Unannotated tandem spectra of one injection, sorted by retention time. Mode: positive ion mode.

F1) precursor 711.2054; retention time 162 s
172.1007, 0.05
181.0468, 0.08
184.0591, 0.06
234.1048, 0.05
249.1141, 0.05
274.0973, 0.06
280.0241, 0.05
305.1427, 0.06
353.1952, 0.05
365.1339, 0.19
366.1383, 0.20
367.1746, 0.08
369.1846, 0.08
397.2380, 0.05
409.1805, 0.06
448.2080, 0.06
453.2139, 0.06
491.2867, 0.07
491.5688, 0.05
528.6024, 0.05
529.1237, 0.05
549.1564, 0.15
550.1564, 0.12
560.4902, 0.06
587.7607, 0.07
589.6276, 0.06
598.2326, 0.05
711.2065, 1.00

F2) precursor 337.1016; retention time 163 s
97.0394, 0.05
125.0545, 0.04
143.1196, 0.05
158.9958, 0.04
165.0898, 0.05
171.1136, 0.05
173.0958, 0.04
175.9850, 0.05
177.1447, 0.05
195.1089, 0.04
197.0527, 0.05
226.9059, 0.04
229.1034, 0.07
230.1216, 0.05
233.0807, 0.05
243.1176, 0.04
253.0566, 0.05
277.1106, 0.05
277.1768, 0.04
281.1696, 0.07
284.1512, 0.05
294.0725, 0.05
299.0849, 0.04
304.1398, 0.05
325.1697, 0.05
335.1444, 0.06
335.1761, 0.05
337.1022, 1.00

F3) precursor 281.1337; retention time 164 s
91.0532, 0.06
95.0516, 0.04
99.0825, 0.05
109.0637, 0.08
121.0256, 0.04
123.0380, 0.10
127.0724, 0.05
139.0359, 0.08
139.0756, 0.05
150.0990, 0.05
153.0927, 0.04
165.0862, 0.18
171.1109, 0.04
172.1058, 0.04
185.1286, 0.05
199.0974, 0.05
201.1156, 0.05
207.0611, 0.06
219.1233, 0.06
225.1065, 0.05
227.1005, 0.06
241.0638, 0.05
247.1348, 0.09
260.0622, 0.05
265.1435, 0.12
279.1198, 0.12
279.1547, 0.09
281.1343, 1.00

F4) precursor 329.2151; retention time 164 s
95.0884, 0.04
101.0174, 0.04
105.0324, 0.10
111.0438, 0.04
123.1167, 0.05
125.0959, 0.07
126.0994, 0.04
137.0563, 0.08
149.0575, 0.34
173.1271, 0.04
194.1270, 0.04
195.0783, 0.04
211.0746, 0.04
217.1043, 0.04
235.1034, 0.04
236.1105, 0.04
241.0813, 0.06
243.0744, 0.05
253.0892, 0.05
267.1148, 0.04
284.0941, 0.07
293.2101, 0.06
309.2333, 0.04
311.1279, 0.11
313.1256, 0.05
327.1393, 0.04
327.2141, 0.04
329.2167, 1.00

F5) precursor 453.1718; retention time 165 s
117.0346, 0.10
123.0792, 0.10
146.0277, 0.10
153.0534, 0.10
154.0561, 0.10
155.0323, 0.10
181.0484, 1.00
182.0548, 0.13
197.0743, 0.12
199.0587, 0.16
209.1135, 0.12
211.0741, 0.10
218.0691, 0.10
227.0952, 0.17
243.1085, 0.10
252.1244, 0.10
267.1532, 0.31
276.1251, 0.11
289.1395, 0.18
291.0798, 0.10
295.0927, 0.13
325.0918, 0.16
327.1480, 0.10
343.0968, 0.15
344.1050, 0.13
361.1088, 0.10
415.1232, 0.10
421.1848, 0.11

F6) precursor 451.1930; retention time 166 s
137.0590, 0.10
145.0502, 0.07
147.0414, 0.17
153.0541, 0.08
155.0696, 0.10
158.0672, 0.05
167.0691, 0.18
175.0729, 0.12
181.0832, 0.07
193.0838, 0.11
205.0872, 0.11
226.0635, 0.06
229.1039, 0.14
241.0986, 0.06
251.1282, 0.06
271.0905, 0.06
301.1066, 0.12
329.1360, 0.22
330.1408, 0.10
346.1070, 0.06
346.1390, 0.11
347.1464, 1.00
348.1495, 0.20
358.1306, 0.06
362.0995, 0.05
403.1040, 0.06
421.1835, 0.52
422.1888, 0.18

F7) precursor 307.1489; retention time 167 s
103.0376, 0.08
125.0590, 0.16
137.0907, 0.08
144.9798, 0.08
145.0587, 0.09
152.0712, 0.08
153.0854, 0.07
155.1092, 0.08
166.9752, 0.08
167.0695, 0.16
172.0433, 0.07
175.0763, 0.08
181.0477, 0.12
191.1387, 0.08
209.1146, 0.09
235.1767, 0.08
249.1187, 0.08
249.1752, 0.08
250.0516, 0.08
253.1389, 0.09
255.1165, 0.07
262.0282, 0.08
265.1447, 0.07
267.1052, 0.08
290.1411, 0.08
291.1274, 0.08
305.1308, 0.24
307.1506, 1.00

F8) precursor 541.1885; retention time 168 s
102.0471, 0.07
108.0515, 0.08
110.0332, 0.07
124.0538, 0.07
131.0338, 0.08
137.0612, 0.08
153.0542, 0.11
176.0456, 0.07
181.0490, 1.00
182.0543, 0.09
196.0876, 0.08
225.0752, 0.12
241.0716, 0.07
243.1656, 0.14
244.1573, 0.07
251.1246, 0.12
283.1505, 0.58
289.1064, 0.08
296.1112, 0.08
307.1175, 0.11
308.1178, 0.09
323.1221, 0.07
325.0904, 0.19
343.1040, 0.28
455.6589, 0.07
467.1293, 0.08
511.1861, 0.07
538.1718, 0.07

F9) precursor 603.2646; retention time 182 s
189.0403, 0.04
191.0383, 0.03
209.0489, 0.22
227.0587, 0.35
228.0628, 0.03
245.0679, 0.57
246.0703, 0.04
263.0803, 0.18
365.1351, 0.04
415.1630, 1.00
416.1667, 0.25
417.1707, 0.06
433.1743, 0.06

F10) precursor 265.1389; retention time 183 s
102.0452, 0.06
107.0819, 0.05
115.0541, 0.12
117.0708, 0.05
123.0795, 0.05
128.0596, 0.05
141.0922, 0.06
147.0439, 0.19
149.0927, 0.05
156.0560, 0.07
166.1003, 0.05
167.1075, 0.08
171.1178, 0.08
173.0591, 0.32
174.0588, 0.06
185.1152, 0.05
190.0611, 0.17
191.0631, 0.06
197.1211, 0.05
203.0677, 0.11
205.0843, 0.41
207.1377, 0.10
209.1151, 0.55
217.0844, 0.11
219.0968, 0.05
249.1093, 0.06
249.1487, 0.14
265.1393, 1.00

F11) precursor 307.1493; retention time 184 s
91.0571, 0.04
107.0825, 0.04
108.0434, 0.04
121.0650, 0.04
129.0704, 0.04
131.0840, 0.06
133.0603, 0.04
133.0993, 0.04
137.0899, 0.04
155.1048, 0.04
157.0839, 0.04
167.0706, 0.04
173.1194, 0.04
181.0506, 0.08
183.0975, 0.04
200.9872, 0.04
205.1192, 0.06
229.1065, 0.04
237.1413, 0.04
243.1707, 0.04
263.0881, 0.04
263.1236, 0.04
269.0975, 0.04
271.1921, 0.05
289.1431, 0.04
291.1540, 0.10
305.1360, 0.11
307.1510, 1.00

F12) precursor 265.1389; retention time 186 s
115.0544, 0.05
121.0219, 0.02
125.0969, 0.02
130.0753, 0.02
149.0950, 0.02
156.0641, 0.02
165.0440, 0.02
165.0976, 0.03
167.0807, 0.02
172.0330, 0.02
173.0589, 0.05
182.1036, 0.02
190.0616, 0.03
191.1023, 0.03
200.0273, 0.02
205.0812, 0.03
209.1169, 0.10
213.1360, 0.02
217.0841, 0.03
226.0945, 0.02
229.1435, 0.04
232.1461, 0.03
249.1136, 0.04
249.1469, 0.09
250.1460, 0.04
259.0905, 0.02
263.1237, 0.04
265.1407, 1.00

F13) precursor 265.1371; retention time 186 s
119.0848, 0.10
121.1029, 0.07
123.0793, 0.07
126.0906, 0.06
139.1137, 0.06
149.0925, 0.09
163.1034, 0.07
167.0714, 0.07
173.0556, 0.07
173.1105, 0.10
177.0866, 0.07
179.0711, 0.07
189.1246, 0.09
191.1057, 0.27
197.0717, 0.07
201.1282, 0.07
205.1205, 0.11
207.0957, 0.07
207.1368, 0.08
209.1133, 0.33
210.1177, 0.07
219.0863, 0.07
229.1393, 0.19
231.1350, 0.18
247.1286, 0.10
249.1482, 0.30
263.1237, 0.13
265.1396, 1.00

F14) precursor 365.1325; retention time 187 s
105.0697, 0.04
107.0880, 0.04
109.0667, 0.04
150.0627, 0.04
150.0968, 0.03
155.0473, 0.03
159.0787, 0.04
160.0883, 0.07
163.0729, 0.03
185.0396, 0.03
185.1072, 0.03
217.1191, 0.03
227.1397, 0.04
237.0985, 0.04
243.0980, 0.05
247.1292, 0.05
251.0606, 0.04
258.0656, 0.04
267.2678, 0.03
289.1364, 0.03
297.1320, 0.03
299.0983, 0.04
309.1654, 0.03
337.1083, 0.04
349.2025, 0.04
363.1419, 0.03
363.1785, 0.08
365.1342, 1.00

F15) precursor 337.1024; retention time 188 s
127.0702, 0.04
146.0758, 0.04
164.0747, 0.04
175.0684, 0.05
181.0470, 0.10
184.0699, 0.05
202.1303, 0.05
205.1233, 0.05
209.1142, 0.08
212.0516, 0.05
229.0914, 0.05
239.0524, 0.04
247.1427, 0.04
248.1107, 0.04
249.1313, 0.04
251.1595, 0.04
253.1009, 0.04
254.0729, 0.04
264.2050, 0.04
272.1194, 0.05
283.1520, 0.07
298.1608, 0.04
301.1661, 0.10
301.2126, 0.04
312.1351, 0.05
321.1185, 0.06
335.1808, 0.31
337.1034, 1.00

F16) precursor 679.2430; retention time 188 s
133.0603, 0.09
139.0381, 0.09
149.0584, 0.12
151.0409, 0.07
161.0935, 0.08
163.0793, 0.08
181.0491, 0.21
254.0824, 0.08
271.0917, 0.09
301.0980, 0.09
307.6797, 0.08
316.6791, 0.08
319.1199, 0.09
335.1326, 0.09
337.1041, 0.37
341.1992, 0.11
343.1042, 0.10
365.1339, 1.00
365.1897, 0.16
366.1389, 0.37
366.1888, 0.08
367.2036, 0.11
368.1551, 0.08
391.2102, 0.15
395.2552, 0.16
522.7086, 0.09
530.0935, 0.09
566.5358, 0.09

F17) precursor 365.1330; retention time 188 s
95.0865, 0.04
105.0697, 0.04
125.0946, 0.04
131.0475, 0.04
139.0851, 0.04
153.0902, 0.04
165.0911, 0.04
166.0799, 0.04
167.0693, 0.05
169.0239, 0.05
184.1022, 0.04
194.0745, 0.05
194.1105, 0.04
203.0832, 0.04
209.1204, 0.04
241.1071, 0.06
243.0915, 0.04
245.0935, 0.04
248.1316, 0.08
250.1271, 0.04
285.1810, 0.04
296.0499, 0.04
307.1115, 0.04
324.1095, 0.04
324.1954, 0.04
345.2162, 0.04
363.1747, 0.07
365.1349, 1.00

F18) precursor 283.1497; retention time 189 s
135.1113, 0.09
145.1001, 0.06
153.0771, 0.06
155.0845, 0.07
181.0667, 0.06
181.1193, 0.07
182.0701, 0.11
185.0477, 0.06
189.1266, 0.07
199.1369, 0.06
209.1105, 0.10
221.0624, 0.06
225.0849, 0.06
238.0699, 0.06
243.2265, 0.07
249.1032, 0.06
251.1659, 0.06
253.0824, 0.49
254.0899, 0.09
258.0369, 0.06
260.8004, 0.06
264.1017, 0.06
265.1690, 0.07
267.1930, 0.06
269.1361, 0.08
281.1351, 0.07
281.1759, 0.17
283.1504, 1.00

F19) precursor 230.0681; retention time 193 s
105.0330, 0.30
106.0357, 0.05
149.0587, 1.00
150.0624, 0.13
160.9919, 0.04
211.0952, 0.51
211.1284, 0.04
212.0987, 0.12
215.0214, 0.05
230.0692, 0.24

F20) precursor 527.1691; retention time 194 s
97.0292, 0.05
110.0369, 0.07
122.9051, 0.04
125.0594, 0.06
140.0440, 0.06
153.0526, 0.22
154.0623, 0.14
155.0687, 0.06
171.0683, 0.10
181.0492, 1.00
182.0509, 0.20
183.0605, 0.05
185.0791, 0.53
186.0816, 0.11
199.0574, 0.09
226.1161, 0.04
251.0842, 0.07
279.1498, 0.05
325.0924, 0.13
329.1038, 0.04
343.1012, 0.34
344.1049, 0.19
365.1268, 0.10
388.8976, 0.04
425.6894, 0.04
491.3020, 0.05
525.1785, 0.06
525.2606, 0.05

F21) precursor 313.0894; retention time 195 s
105.0326, 0.44
123.1168, 0.10
125.0953, 0.13
140.0692, 0.10
141.0923, 0.10
141.1301, 0.10
145.1019, 0.11
149.0587, 1.00
149.1289, 0.09
150.0650, 0.15
151.0379, 0.31
153.0535, 0.09
167.1064, 0.15
191.1361, 0.10
197.1164, 0.13
201.1302, 0.11
203.1067, 0.10
209.1158, 0.23
220.0526, 0.10
222.0360, 0.10
229.1938, 0.10
233.1021, 0.10
240.1697, 0.10
247.0771, 0.11
277.1439, 0.10
295.1874, 0.13
311.1493, 0.12
311.1748, 0.25

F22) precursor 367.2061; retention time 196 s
111.0858, 0.04
117.0692, 0.05
125.0235, 0.04
131.0817, 0.04
163.1085, 0.04
172.9834, 0.04
193.0841, 0.04
195.0977, 0.06
218.0576, 0.06
218.1222, 0.04
232.1395, 0.05
249.1398, 0.04
292.1224, 0.04
292.1530, 0.04
293.2142, 0.04
309.1670, 0.05
313.1723, 0.04
315.1406, 0.05
315.1986, 0.04
318.1102, 0.04
330.0928, 0.06
331.2021, 0.04
336.0870, 0.05
347.2269, 0.07
351.2126, 0.07
365.1347, 1.00
365.1918, 0.32
367.2078, 0.75

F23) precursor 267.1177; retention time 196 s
109.0631, 0.10
119.0875, 0.06
135.0786, 0.05
145.0659, 0.06
151.0481, 0.06
151.1117, 0.06
159.1162, 0.06
171.1128, 0.06
192.1062, 0.09
193.0829, 0.06
196.0654, 0.06
196.1239, 0.06
201.0745, 0.07
205.1147, 0.07
209.1178, 0.06
213.1228, 0.09
217.0785, 0.06
231.1401, 0.06
245.0455, 0.10
246.0406, 0.06
247.0857, 0.08
248.1163, 0.07
249.1447, 0.13
257.1147, 0.06
261.0668, 0.06
265.1051, 0.08
265.1379, 0.15
267.1193, 1.00

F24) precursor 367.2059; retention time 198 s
167.0680, 0.06
207.0974, 0.04
209.1154, 0.04
251.1250, 0.15
252.1214, 0.04
291.1577, 0.06
309.1670, 0.14
332.1936, 0.05
365.1347, 1.00
365.1924, 0.20
367.2081, 0.55

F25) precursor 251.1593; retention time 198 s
111.0773, 0.06
111.1150, 0.05
115.0771, 0.06
125.0634, 0.05
130.9997, 0.06
141.0875, 0.07
143.0401, 0.07
146.1070, 0.07
148.1060, 0.05
158.0697, 0.06
159.0084, 0.06
159.0836, 0.05
160.0555, 0.06
163.0855, 0.05
171.0849, 0.06
183.0920, 0.10
187.0760, 0.08
188.0699, 0.07
192.0386, 0.06
201.1337, 0.07
208.0780, 0.06
210.0731, 0.06
217.0750, 0.06
231.0696, 0.06
233.1475, 0.07
245.0623, 0.05
249.1471, 0.11
251.1609, 1.00

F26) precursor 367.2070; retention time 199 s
105.0310, 0.03
125.1013, 0.04
157.0939, 0.04
183.1028, 0.03
209.0802, 0.06
225.1097, 0.06
234.1217, 0.06
243.0982, 0.09
247.0896, 0.03
251.1244, 0.21
252.1296, 0.04
266.1411, 0.04
267.1623, 0.04
289.0721, 0.03
291.1557, 0.04
292.1512, 0.04
293.1256, 0.08
294.1272, 0.04
297.1868, 0.04
308.1299, 0.04
309.1660, 0.15
334.1290, 0.03
349.2027, 0.05
350.1989, 0.04
355.1758, 0.04
365.1363, 1.00
365.1933, 0.23
367.2072, 0.65

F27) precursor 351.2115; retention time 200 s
108.0558, 0.03
109.0633, 0.05
123.0842, 0.03
142.0314, 0.04
143.0853, 0.04
151.0970, 0.03
167.0318, 0.05
184.0969, 0.03
189.0801, 0.03
215.0266, 0.04
233.1192, 0.04
235.0947, 0.17
236.0862, 0.04
237.0678, 0.04
249.0749, 0.04
258.1263, 0.04
277.1059, 0.06
293.1303, 0.13
293.1630, 0.08
294.1442, 0.04
325.1046, 0.03
326.0883, 0.04
331.1556, 0.05
333.1979, 0.06
335.1472, 0.04
349.1606, 0.09
349.1980, 0.14
351.2138, 1.00

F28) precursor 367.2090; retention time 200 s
111.0774, 0.04
127.1129, 0.04
137.0977, 0.04
155.1117, 0.05
157.0515, 0.05
167.1098, 0.05
183.0759, 0.04
185.1109, 0.04
191.0728, 0.07
197.0410, 0.04
212.1096, 0.04
226.1161, 0.04
238.1374, 0.04
245.0821, 0.05
247.2209, 0.04
251.1244, 0.18
253.1168, 0.05
265.1075, 0.04
271.1332, 0.04
291.1566, 0.05
297.0702, 0.04
309.1667, 0.08
335.1545, 0.04
350.1728, 0.04
352.0876, 0.04
365.1356, 1.00
365.1931, 0.19
367.2076, 0.62

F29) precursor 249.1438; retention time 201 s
105.0326, 0.09
106.0646, 0.06
115.0527, 0.09
123.0793, 0.05
123.1134, 0.06
125.0902, 0.05
128.0561, 0.05
133.0191, 0.06
142.0598, 0.06
142.0835, 0.05
147.0410, 0.05
157.0221, 0.05
165.1180, 0.05
171.1059, 0.05
173.0462, 0.05
175.1073, 0.05
187.0952, 0.06
190.0876, 0.06
190.1232, 0.05
191.0564, 0.10
194.0663, 0.06
198.0722, 0.06
199.0668, 0.05
200.0863, 0.06
218.1163, 0.08
232.0789, 0.05
232.1409, 0.05
249.1463, 1.00

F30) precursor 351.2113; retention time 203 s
107.0866, 0.09
109.0671, 0.09
111.0815, 0.10
122.0360, 0.08
151.1092, 0.08
153.0879, 0.08
159.1162, 0.13
173.0931, 0.08
187.1059, 0.08
203.1290, 0.18
232.0892, 0.15
237.0930, 0.09
239.1385, 0.09
245.0716, 0.09
257.0891, 0.10
277.1385, 0.10
279.1663, 0.08
288.2207, 0.10
289.1295, 0.12
293.1343, 0.13
305.1669, 0.09
307.1440, 0.13
307.1846, 0.12
333.2005, 0.13
349.1006, 0.09
349.1568, 0.18
349.1885, 0.18
351.2112, 1.00

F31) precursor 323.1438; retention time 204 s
95.0827, 0.05
105.0677, 0.09
113.9644, 0.05
115.0750, 0.05
125.0968, 0.08
140.0739, 0.06
155.1117, 0.05
162.9840, 0.05
165.0862, 0.05
177.0909, 0.05
185.1288, 0.05
195.1423, 0.05
205.1197, 0.07
207.0612, 0.05
211.1724, 0.05
219.1422, 0.06
223.0888, 0.05
257.0828, 0.06
261.1182, 0.05
263.1203, 0.06
267.2644, 0.06
285.0669, 0.09
286.1791, 0.06
293.0575, 0.06
305.1762, 0.05
307.0872, 0.05
321.1670, 0.11
323.1452, 1.00

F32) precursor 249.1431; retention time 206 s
95.0517, 0.07
100.0805, 0.07
105.0718, 0.07
109.0556, 0.06
123.0793, 0.08
128.9869, 0.07
138.0437, 0.07
145.1008, 0.06
148.0867, 0.06
151.0360, 0.08
158.9960, 0.06
166.0389, 0.07
173.1344, 0.07
187.0490, 0.07
191.1058, 0.06
192.1158, 0.06
192.1792, 0.06
193.0042, 0.07
198.0750, 0.09
202.0794, 0.07
205.0778, 0.06
209.0601, 0.08
224.0550, 0.07
227.1577, 0.10
228.0845, 0.06
233.1780, 0.06
238.0822, 0.07
249.1456, 1.00

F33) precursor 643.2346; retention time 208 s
109.0633, 0.12
125.0574, 0.13
135.0807, 0.11
137.0584, 0.11
141.0686, 0.11
151.0377, 1.00
161.0935, 0.13
169.0504, 0.15
214.1529, 0.10
218.1309, 0.10
255.1102, 0.10
271.1593, 0.10
285.1057, 0.14
295.0773, 0.34
299.1744, 0.14
303.1899, 0.11
313.0901, 0.70
331.1561, 0.35
332.1556, 0.14
337.1008, 0.12
343.0917, 0.13
367.1448, 0.15
391.8357, 0.12
417.1540, 0.11
466.0560, 0.11
522.2950, 0.10
623.1157, 0.11
641.3015, 0.10

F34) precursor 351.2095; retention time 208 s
99.0430, 0.05
107.0722, 0.05
109.0599, 0.05
137.0573, 0.05
141.0615, 0.06
147.0434, 0.05
149.0924, 0.05
151.1434, 0.06
154.1220, 0.07
165.0694, 0.05
170.0581, 0.08
171.0625, 0.12
176.0430, 0.05
177.0892, 0.08
178.0809, 0.05
181.1302, 0.07
209.1290, 0.05
225.1109, 0.09
253.1042, 0.13
253.1926, 0.05
289.2140, 0.05
295.1987, 0.06
299.1675, 0.05
311.1488, 0.05
334.2005, 0.05
349.1154, 0.05
349.1943, 0.26
351.2130, 1.00

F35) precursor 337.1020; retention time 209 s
95.0807, 0.03
111.0794, 0.03
127.1150, 0.04
131.0863, 0.04
135.0837, 0.04
143.1066, 0.04
156.1061, 0.04
171.1187, 0.03
178.9965, 0.04
203.1462, 0.04
207.0640, 0.04
209.0743, 0.03
218.1132, 0.03
224.0965, 0.04
228.0333, 0.03
234.1442, 0.03
235.1156, 0.04
246.1153, 0.04
257.1719, 0.03
266.9946, 0.03
281.1329, 0.05
299.2070, 0.03
303.1939, 0.03
317.1461, 0.04
320.1521, 0.04
321.2258, 0.03
335.1807, 0.30
337.1029, 1.00

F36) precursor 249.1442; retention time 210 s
121.0693, 0.05
128.0649, 0.04
131.0839, 0.04
140.9883, 0.05
143.0805, 0.04
144.0571, 0.05
147.1205, 0.05
153.1272, 0.05
157.0614, 0.05
158.0996, 0.04
163.0779, 0.04
165.0846, 0.05
167.1499, 0.04
173.0800, 0.05
176.0746, 0.05
178.1543, 0.04
189.1256, 0.06
191.1029, 0.04
195.1005, 0.04
205.0122, 0.05
211.0684, 0.04
219.0273, 0.04
219.0920, 0.05
229.0763, 0.04
231.1723, 0.05
247.0803, 0.10
247.1657, 0.04
249.1452, 1.00

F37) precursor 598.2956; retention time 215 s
86.0989, 0.04
105.0339, 0.03
109.0618, 0.06
122.0842, 0.03
124.9988, 0.15
129.1064, 0.03
135.0797, 0.03
181.0825, 0.06
184.0725, 0.57
185.0732, 0.04
189.1292, 0.03
195.1310, 0.04
223.1332, 0.04
247.1331, 0.03
253.1450, 0.03
278.1573, 0.04
311.1872, 0.07
337.0983, 0.04
341.1572, 0.04
383.2018, 0.03
391.1911, 0.03
401.2115, 0.04
535.1770, 0.04
571.1918, 0.03
579.1976, 0.04
595.3516, 0.06
596.3396, 0.04
598.2988, 1.00

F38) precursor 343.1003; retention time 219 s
105.0335, 0.74
106.0353, 0.12
131.0847, 0.08
140.0447, 0.09
151.0457, 0.07
151.1117, 0.07
157.0964, 0.10
159.0787, 0.08
163.0743, 1.00
164.0767, 0.16
165.0745, 0.08
165.1307, 0.11
181.0476, 0.40
182.0516, 0.07
183.0948, 0.08
191.0756, 0.08
193.1202, 0.07
193.1579, 0.11
205.0578, 0.07
209.1163, 0.12
218.1280, 0.07
233.1567, 0.07
293.2181, 0.16
305.2018, 0.07
307.2236, 0.07
309.1582, 0.12
311.2212, 0.16
327.2024, 0.10

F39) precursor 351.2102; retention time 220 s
101.0574, 0.05
123.0798, 0.03
131.0816, 0.03
145.1019, 0.04
150.1430, 0.04
151.0958, 0.06
153.0879, 0.06
165.0872, 0.06
171.1370, 0.04
179.1456, 0.04
183.1001, 0.05
209.1175, 0.04
211.1176, 0.03
215.1695, 0.04
221.1539, 0.04
224.0907, 0.04
227.0707, 0.03
257.2422, 0.04
263.0074, 0.04
291.1682, 0.04
297.1455, 0.05
300.1002, 0.04
307.1534, 0.06
333.2038, 0.06
349.1607, 0.11
349.1986, 0.17
349.2531, 0.04
351.2129, 1.00

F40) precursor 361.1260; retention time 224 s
105.0322, 0.42
107.0846, 0.04
119.0847, 0.05
127.1106, 0.04
135.0814, 0.05
139.0726, 0.06
141.0528, 0.05
163.0751, 1.00
164.0761, 0.25
179.0692, 0.08
183.0996, 0.05
189.1102, 0.04
199.1452, 0.04
208.0638, 0.04
228.0463, 0.04
231.0757, 0.04
237.0549, 0.11
258.0017, 0.04
258.0943, 0.04
261.0347, 0.05
271.2019, 0.04
297.0359, 0.06
307.1870, 0.07
327.0979, 0.04
327.2123, 0.05
328.0946, 0.05
329.0997, 0.14
333.1304, 0.13

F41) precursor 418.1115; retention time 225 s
123.0807, 0.03
155.0135, 0.16
156.0151, 0.04
191.0706, 0.05
193.0897, 0.04
200.0734, 0.70
201.0764, 0.09
202.0694, 0.08
205.0845, 0.04
213.1105, 0.06
217.1001, 0.10
219.0950, 0.05
222.0558, 1.00
222.1075, 0.04
240.0667, 0.11
256.0300, 0.06
328.0846, 0.04
397.2576, 0.03
399.2023, 0.06
415.1710, 0.04

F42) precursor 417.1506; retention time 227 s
95.0846, 0.18
107.0844, 0.15
123.0428, 0.16
125.0594, 0.13
155.0167, 0.16
161.0607, 0.16
167.0694, 0.16
168.0714, 0.15
171.1370, 0.15
173.0592, 0.17
181.0514, 0.48
191.0679, 1.00
192.0746, 0.14
200.0717, 0.49
203.1260, 0.15
213.1118, 0.36
219.0987, 0.14
222.0554, 0.27
233.0790, 0.18
235.0912, 0.14
245.1278, 0.17
341.2456, 0.13
357.1328, 0.22
381.2211, 0.29
399.1995, 0.36
400.2022, 0.27
415.2125, 0.29
417.1540, 0.38

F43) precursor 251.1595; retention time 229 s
107.0784, 0.04
109.0646, 0.06
113.1213, 0.05
115.0708, 0.06
117.0713, 0.05
118.0759, 0.05
120.0805, 0.05
125.0969, 0.05
127.1144, 0.05
133.1016, 0.05
137.0923, 0.04
143.1020, 0.05
154.0538, 0.05
157.0569, 0.05
157.1014, 0.05
163.0323, 0.05
183.1056, 0.05
191.1456, 0.06
195.0979, 0.05
197.0969, 0.05
205.1205, 0.08
209.0601, 0.05
210.1597, 0.05
219.1128, 0.05
228.1026, 0.06
232.0833, 0.05
249.1488, 0.08
251.1616, 1.00

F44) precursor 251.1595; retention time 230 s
105.0331, 0.19
107.0805, 0.05
119.0917, 0.06
123.0838, 0.06
125.0991, 0.06
129.0728, 0.06
143.0782, 0.06
157.0840, 0.05
160.9981, 0.07
161.1088, 0.05
163.0958, 0.06
171.1111, 0.07
177.9900, 0.06
191.1004, 0.06
193.0816, 0.06
195.1008, 0.07
197.0132, 0.06
206.0899, 0.06
222.1072, 0.06
227.1098, 0.05
233.1475, 0.09
233.1932, 0.05
234.0836, 0.06
234.1597, 0.05
236.1291, 0.05
243.0933, 0.07
249.1445, 0.37
251.1609, 1.00

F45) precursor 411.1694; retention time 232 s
121.1000, 0.36
123.0815, 0.42
137.0969, 0.51
141.0875, 0.55
146.9976, 0.38
151.0432, 0.41
156.0937, 0.41
182.1007, 0.45
183.1001, 0.41
217.0826, 0.72
217.1409, 0.39
251.1681, 0.43
267.1572, 0.36
269.1496, 0.51
293.2092, 0.55
347.0768, 0.38
352.1920, 0.38
356.2125, 0.57
357.2326, 0.42
373.2287, 0.90
374.2291, 0.65
377.2268, 0.55
391.2252, 0.38
391.2559, 0.51
393.2368, 0.38
395.2117, 0.48
409.2134, 1.00
409.2566, 0.90

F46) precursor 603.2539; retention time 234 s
105.0708, 0.05
167.1140, 0.05
184.0725, 0.04
205.1546, 0.05
222.1129, 0.04
228.0814, 0.04
259.0917, 0.07
261.1119, 0.18
262.1101, 0.07
266.0891, 0.05
289.1429, 0.08
305.1739, 0.08
306.1436, 0.05
363.1713, 0.06
365.1339, 1.00
366.1372, 0.24
367.1812, 0.06
399.1897, 0.05
446.2024, 0.05
461.3252, 0.05
461.7694, 0.06
483.7188, 0.06
487.8158, 0.05
542.2069, 0.05
549.2831, 0.06
553.3163, 0.06
571.3488, 0.05
601.6898, 0.05

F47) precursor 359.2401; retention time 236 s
105.0328, 0.35
106.0350, 0.06
107.0825, 0.06
109.0646, 0.06
125.0961, 0.10
131.0848, 0.05
133.0993, 0.07
137.0271, 0.05
144.1121, 0.06
149.0585, 0.05
149.1337, 0.12
151.0687, 0.05
163.0748, 1.00
164.0769, 0.25
165.0811, 0.08
183.1136, 0.06
201.1140, 0.06
205.0819, 0.10
245.0624, 0.06
304.2369, 0.08
307.0976, 0.06
309.2021, 0.06
317.0649, 0.06
319.1819, 0.06
323.1865, 0.06
327.2115, 0.06
345.2273, 0.08
359.2418, 0.11

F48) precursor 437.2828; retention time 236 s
101.0674, 0.08
104.0715, 0.09
110.9286, 0.09
121.1001, 0.09
151.0433, 0.09
156.0987, 0.08
161.0935, 0.09
165.0574, 0.15
167.1063, 0.08
205.0891, 0.08
205.1176, 0.09
209.0802, 0.17
223.1037, 0.10
223.1245, 0.12
231.0939, 0.09
237.1382, 0.10
255.1198, 0.09
277.2199, 0.10
360.2482, 0.12
369.1934, 0.09
383.4513, 0.11
399.1422, 0.10
404.2015, 0.09
417.2162, 0.09
434.2337, 0.09
435.2329, 0.86
435.2629, 0.37
437.2870, 1.00

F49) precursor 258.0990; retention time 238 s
105.0327, 0.42
106.0361, 0.03
117.0919, 0.03
163.0742, 1.00
164.0783, 0.16
197.0142, 0.03
239.1274, 0.35
240.1293, 0.14
258.1007, 0.31

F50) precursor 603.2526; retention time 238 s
97.0624, 0.04
123.0417, 0.03
180.0753, 0.03
183.0661, 0.03
215.0498, 0.04
261.1100, 0.25
262.1132, 0.09
269.0548, 0.03
269.1396, 0.03
313.0945, 0.03
336.1960, 0.03
362.0955, 0.04
365.1340, 1.00
365.1970, 0.04
366.1392, 0.27
367.1090, 0.08
367.1377, 0.08
367.2112, 0.06
368.1014, 0.04
369.0709, 0.03
403.1916, 0.03
406.6522, 0.03
495.2559, 0.03
513.3100, 0.04
547.3090, 0.04
587.3217, 0.04
600.0375, 0.03
601.2751, 0.04

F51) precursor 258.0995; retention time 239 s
105.0329, 0.28
106.0366, 0.04
163.0745, 1.00
164.0782, 0.11
197.0122, 0.05
239.1269, 0.32
240.1298, 0.07
258.1006, 0.27

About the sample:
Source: Homo sapiens
MS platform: maXis
Sample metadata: material: skin swab
Study: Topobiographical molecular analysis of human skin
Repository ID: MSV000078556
